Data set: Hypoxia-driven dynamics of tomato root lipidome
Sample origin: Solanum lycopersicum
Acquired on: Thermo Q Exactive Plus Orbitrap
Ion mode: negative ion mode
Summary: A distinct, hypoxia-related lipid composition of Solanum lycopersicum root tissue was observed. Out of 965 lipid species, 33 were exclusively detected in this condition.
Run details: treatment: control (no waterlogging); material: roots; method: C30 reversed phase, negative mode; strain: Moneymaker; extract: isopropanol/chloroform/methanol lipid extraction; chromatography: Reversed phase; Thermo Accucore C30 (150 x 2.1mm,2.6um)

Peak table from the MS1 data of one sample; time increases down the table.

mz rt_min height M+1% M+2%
189.920 12.34 5.6e5 - -
145.930 12.34 5.0e5 - -
118.926 12.34 4.0e5 - -
226.978 12.34 3.0e5 - -
201.858 12.34 3.0e5 - -
118.935 12.34 2.1e5 - -
336.856 12.34 2.1e5 - -
128.927 12.34 2.0e5 - -
417.876 12.34 1.6e5 - -
115.915 12.34 1.6e5 - -
210.916 12.34 1.3e5 - -
112.981 12.34 1.2e5 - -
135.894 12.34 9.4e4 - -
116.969 12.34 9.1e4 - -
779.499 12.34 8.7e4 - -
115.941 12.34 8.4e4 - -
242.906 12.34 8.3e4 - -
144.980 12.34 7.2e4 - -
244.849 12.34 7.0e4 - -
551.199 12.34 6.7e4 - -
340.860 12.34 6.3e4 - -
159.982 12.34 6.3e4 - -
100.925 12.37 5.7e5 8 -
575.435 12.37 4.4e5 32 -
131.914 12.37 2.7e5 17 -
113.023 12.37 2.0e5 - -
158.969 12.37 1.3e5 - -
182.988 12.37 1.3e5 - -
157.900 12.37 1.2e5 - -
274.896 12.37 1.2e5 - -
160.990 12.37 1.1e5 - -
200.851 12.37 1.1e5 - -
116.924 12.37 1.0e5 - -
694.478 12.37 7.8e4 - -
418.877 12.37 7.6e4 - -
125.023 12.37 5.9e4 - -
158.892 12.37 5.9e4 - -
750.508 12.39 2.8e5 51 9
115.959 12.39 1.5e5 - -
688.484 12.39 1.3e5 - -
173.925 12.39 1.2e5 - -
693.475 12.39 9.6e4 - -
158.911 12.39 9.6e4 - -
228.906 12.39 8.7e4 - -
190.921 12.39 7.6e4 - -
206.883 12.39 6.6e4 - -
743.487 12.42 1.8e5 43 -
705.472 12.42 1.6e5 41 -
112.946 12.42 1.3e5 - -
115.880 12.42 1.1e5 - -
728.480 12.42 1.0e5 52 -
614.501 12.42 6.7e4 - -
643.441 12.42 5.9e4 - -
112.998 12.49 5.9e4 - -
975.491 12.55 9.9e4 - -
766.546 12.55 9.5e4 - -
127.039 12.58 7.0e4 - -
113.925 12.59 3.0e5 - -
754.504 12.62 9.7e4 49 -
766.537 12.62 7.3e4 - -
772.516 12.63 1.1e5 57 -
767.550 12.64 6.5e4 - -
827.332 12.64 5.9e4 52 -
133.922 12.66 2.5e5 - -
826.643 12.66 1.3e5 50 -
976.492 12.66 6.6e4 - -
719.488 12.68 3.1e5 - -
720.491 12.71 1.4e5 30 -
889.531 12.71 9.6e4 66 -
742.548 12.74 5.7e5 51 13
935.520 12.74 1.2e5 80 24
947.595 12.74 9.0e4 54 -
985.611 12.77 6.1e5 59 21
133.922 12.77 3.8e5 - -
791.531 12.77 1.3e5 60 -
765.516 12.77 1.3e5 - -
856.525 12.77 9.5e4 60 -
113.023 12.79 1.8e5 - -
578.420 12.79 1.1e5 39 -
313.079 12.82 6.3e4 - -
100.925 12.85 2.4e5 11 -
741.472 12.85 1.6e5 35 -
715.456 12.85 1.2e5 46 -
158.968 12.85 9.3e4 - -
657.451 12.85 8.7e4 48 -
814.525 12.85 7.2e4 62 -
859.535 12.87 4.5e5 49 18
767.532 12.87 3.7e5 51 13
117.918 12.87 3.6e5 - -
726.551 12.87 2.2e5 43 -
840.546 12.87 2.1e5 50 14
814.561 12.87 1.7e5 69 -
158.981 12.87 1.0e5 - -
112.988 12.87 1.0e5 - -
115.924 12.87 7.7e4 - -
115.923 12.87 7.5e4 - -
644.181 12.87 7.2e4 - -
133.922 12.90 5.1e5 - -
830.570 12.90 1.1e5 - -
597.189 12.90 8.3e4 - -
437.206 12.90 7.2e4 - -
145.930 12.93 2.1e5 - -
158.968 12.93 1.3e5 - -
342.855 12.93 6.3e4 - -
429.359 12.93 6.2e4 - -
226.978 12.93 6.2e4 - -
643.179 12.95 1.5e5 - -
112.946 12.95 1.2e5 - -
336.856 12.95 9.3e4 - -
158.911 12.95 7.9e4 - -
213.910 12.95 6.4e4 - -
212.910 12.98 5.3e5 - -
200.858 12.98 4.5e5 - -
259.901 12.98 1.8e5 - -
201.858 12.98 1.0e5 - -
256.906 12.98 8.1e4 - -
334.855 12.98 6.3e4 - -
112.998 12.98 6.3e4 - -
951.235 13.01 3.6e5 - -
952.236 13.01 3.6e5 85 43
136.890 13.01 3.0e5 - -
135.894 13.01 1.1e5 - -
157.900 13.01 7.4e4 - -
239.060 13.01 5.9e4 - -
845.428 13.03 3.4e5 64 19
148.938 13.05 7.2e4 - -
838.434 13.07 1.1e5 - -
842.428 13.07 1.1e5 - -
340.237 13.11 2.4e5 - -
561.523 13.11 1.1e5 - -
577.447 13.11 8.5e4 38 -
831.530 13.14 9.9e4 59 -
839.436 13.14 6.4e4 - -
738.578 13.16 1.3e5 51 -
886.439 13.16 6.0e4 - -
760.558 13.19 1.7e5 52 -
887.439 13.19 1.2e5 67 20
843.433 13.21 7.1e4 53 -
852.575 13.23 8.6e4 - -
812.419 13.23 5.9e4 - -
598.506 13.25 4.2e5 33 9
767.531 13.25 9.4e4 50 -
384.263 13.25 7.6e4 - -
100.925 13.27 2.0e5 - -
595.422 13.27 1.7e5 44 -
666.493 13.27 9.3e4 - -
158.982 13.27 8.9e4 - -
752.536 13.27 7.0e4 - -
405.338 13.30 3.7e5 26 -
756.519 13.30 3.7e5 48 14
112.998 13.30 6.0e4 - -
771.519 13.32 1.4e5 - -
127.039 13.32 9.1e4 - -
145.923 13.35 6.0e5 - -
596.490 13.35 3.4e5 42 -
146.922 13.35 3.1e5 - -
710.467 13.35 2.8e5 51 -
664.478 13.35 1.5e5 43 -
707.487 13.38 1.8e5 35 -
824.546 13.42 6.3e4 53 -
835.559 13.45 1.7e5 54 20
859.535 13.47 3.4e5 57 11
158.968 13.47 8.7e4 - -
973.611 13.50 5.6e5 64 20
114.933 13.50 3.9e5 - -
100.925 13.50 2.9e5 - -
112.946 13.50 1.2e5 - -
756.564 13.50 1.0e5 47 -
115.880 13.50 6.5e4 - -
776.545 13.53 2.7e5 53 13
798.530 13.53 2.4e5 46 -
112.981 13.53 1.5e5 - -
684.470 13.53 1.4e5 32 -
127.039 13.53 9.6e4 - -
117.918 13.55 4.5e5 - -
112.980 13.55 1.7e5 - -
112.979 13.55 7.1e4 - -
113.988 13.58 5.3e5 - -
128.927 13.58 1.3e5 - -
873.550 13.58 7.1e4 52 -
709.482 13.58 6.6e4 - -
680.488 13.58 6.6e4 - -
111.007 13.58 6.1e4 - -
113.023 13.61 2.7e5 - -
739.541 13.61 2.1e5 - -
112.988 13.61 1.5e5 - -
101.923 13.61 1.3e5 - -
114.989 13.61 1.2e5 - -
144.959 13.61 8.1e4 - -
176.912 13.61 7.8e4 - -
484.250 13.61 6.5e4 - -
146.938 13.61 6.0e4 - -
772.514 13.63 6.4e5 48 12
115.959 13.63 1.3e5 - -
159.039 13.63 1.2e5 - -
786.574 13.63 1.2e5 60 -
781.548 13.63 1.0e5 54 -
116.968 13.63 7.2e4 - -
737.548 13.63 6.5e4 - -
180.973 13.63 6.4e4 - -
